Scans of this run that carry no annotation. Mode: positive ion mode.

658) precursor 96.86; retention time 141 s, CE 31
strong (>30%): 69.09 79.11
medium (5-30%): 55.08 68.11 97.14

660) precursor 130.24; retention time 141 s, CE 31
strong (>30%): 74.14 130.23
medium (5-30%): 57.11 75.20

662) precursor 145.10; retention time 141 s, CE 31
strong (>30%): 85.10 127.08
medium (5-30%): 86.12 98.14 99.09 126.00
weak (<5%): 101.06

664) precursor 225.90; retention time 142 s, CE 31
strong (>30%): 166.09 194.11 197.05 207.13 208.07 209.15
medium (5-30%): 147.00 165.09 169.26 183.06

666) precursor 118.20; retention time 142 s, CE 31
strong (>30%): 72.13

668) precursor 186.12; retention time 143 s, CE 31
strong (>30%): 110.07 167.04 168.22 169.05
medium (5-30%): 123.19 139.17 140.16 151.16 157.18 170.09

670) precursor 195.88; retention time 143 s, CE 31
strong (>30%): 163.93
medium (5-30%): 177.09 178.09 179.07
weak (<5%): 153.11 167.05

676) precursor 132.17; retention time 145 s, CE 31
strong (>30%): 86.14

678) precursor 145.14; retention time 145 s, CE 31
strong (>30%): 85.13 127.08
medium (5-30%): 86.18 99.09 126.20
weak (<5%): 103.16

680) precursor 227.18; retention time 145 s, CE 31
strong (>30%): 209.15
medium (5-30%): 100.12

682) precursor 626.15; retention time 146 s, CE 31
strong (>30%): 480.29 575.26
medium (5-30%): 306.14 363.12 481.26 542.06 576.29 616.80 617.54
weak (<5%): 267.10

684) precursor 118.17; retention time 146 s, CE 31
strong (>30%): 72.11

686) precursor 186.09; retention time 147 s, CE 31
strong (>30%): 110.12 167.05 168.19 169.01
medium (5-30%): 123.21 139.17 143.10 151.10 157.08 169.99

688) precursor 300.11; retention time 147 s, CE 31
strong (>30%): 283.14

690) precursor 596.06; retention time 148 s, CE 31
strong (>30%): 460.58 487.78 501.98
medium (5-30%): 403.92 452.42 461.47 488.41 493.02 502.96 525.96

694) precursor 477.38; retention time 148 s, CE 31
strong (>30%): 394.87 452.44 460.66
medium (5-30%): 215.04 341.44 380.74 403.84 438.34 462.10 468.00

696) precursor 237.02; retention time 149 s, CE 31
strong (>30%): 162.12

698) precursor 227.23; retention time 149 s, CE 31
strong (>30%): 209.17
medium (5-30%): 100.16
weak (<5%): 210.26

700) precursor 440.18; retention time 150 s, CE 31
strong (>30%): 152.11 223.11
medium (5-30%): 224.19
weak (<5%): 135.08

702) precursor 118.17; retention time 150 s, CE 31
strong (>30%): 72.11

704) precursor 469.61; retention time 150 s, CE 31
strong (>30%): 448.90 457.62
medium (5-30%): 189.04 402.37 442.82 446.24
weak (<5%): 161.16 416.25

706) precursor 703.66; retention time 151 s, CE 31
strong (>30%): 552.02 609.50 629.05 637.86 647.17 685.59 694.61
medium (5-30%): 446.35 638.57 681.60

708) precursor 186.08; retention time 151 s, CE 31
strong (>30%): 110.17 167.06 168.18 169.02 169.98
medium (5-30%): 123.11 139.09 140.17 151.21 157.24

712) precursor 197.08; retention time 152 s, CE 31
strong (>30%): 179.07
medium (5-30%): 151.13 169.20 178.24
weak (<5%): 163.97

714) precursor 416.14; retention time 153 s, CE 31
strong (>30%): 399.01
weak (<5%): 343.08

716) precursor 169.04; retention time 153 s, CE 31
strong (>30%): 151.18

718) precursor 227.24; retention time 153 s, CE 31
strong (>30%): 209.16
medium (5-30%): 100.15 210.16

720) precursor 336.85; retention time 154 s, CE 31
strong (>30%): 295.13
medium (5-30%): 278.18 290.10 291.09 292.20 294.18 310.16 318.06 319.15 320.23

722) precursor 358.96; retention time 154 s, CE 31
strong (>30%): 190.07 191.07
medium (5-30%): 329.12 330.19 341.18 342.15

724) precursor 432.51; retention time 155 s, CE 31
strong (>30%): 386.10 389.17 399.18 412.94 414.14 415.27
medium (5-30%): 387.09 397.22 421.09 430.40

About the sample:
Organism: Rattus norvegicus
Mass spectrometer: Thermo Q Exactive Orbitrap
Material: brain tissue
Method: positive mode, reversed phase C18-PFP
This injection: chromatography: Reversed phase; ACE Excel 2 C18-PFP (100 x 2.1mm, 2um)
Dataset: Cocaine administration and withdrawal
